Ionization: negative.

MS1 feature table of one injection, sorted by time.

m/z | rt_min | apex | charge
248.931 | 3.35 | 4.1e1 | -
804.777 | 3.35 | 1.8e1 | -
148.896 | 3.35 | 1.6e1 | -
360.713 | 3.44 | 2.3e1 | -
301.773 | 3.45 | 3.1e1 | -
309.766 | 3.45 | 2.1e1 | -
307.776 | 3.47 | 3.9e1 | -
303.782 | 3.47 | 3.6e1 | -
310.773 | 3.47 | 2.9e1 | -
246.847 | 3.47 | 2.7e1 | -
163.884 | 3.47 | 2.1e1 | -
166.884 | 3.49 | 2.0e1 | -
401.790 | 3.49 | 1.5e1 | -
238.859 | 3.50 | 3.1e1 | -
598.879 | 3.52 | 3.8e1 | -
242.855 | 3.52 | 3.1e1 | -
250.933 | 3.54 | 3.7e1 | -
301.780 | 3.54 | 2.8e1 | -
148.898 | 3.55 | 1.7e1 | -
448.675 | 3.57 | 2.7e1 | -
300.778 | 3.59 | 3.9e1 | -
303.771 | 3.59 | 3.1e1 | -
510.603 | 3.61 | 1.6e1 | -
307.769 | 3.64 | 3.4e1 | -
219.819 | 3.66 | 1.2e1 | -
933.015 | 3.72 | 2.6e1 | -
270.853 | 3.74 | 2.3e1 | -
163.888 | 3.74 | 1.5e1 | -
300.784 | 3.76 | 4.0e1 | -
144.893 | 3.76 | 3.1e1 | -
190.885 | 3.76 | 2.1e1 | -
166.885 | 3.78 | 1.6e1 | -
301.772 | 3.79 | 3.0e1 | -
220.819 | 3.79 | 2.2e1 | -
310.774 | 3.83 | 3.6e1 | -
248.928 | 3.83 | 3.5e1 | -
299.782 | 3.83 | 3.3e1 | -
143.894 | 3.86 | 2.1e1 | -
718.251 | 4.00 | 2.8e1 | -
202.891 | 4.00 | 1.9e1 | -
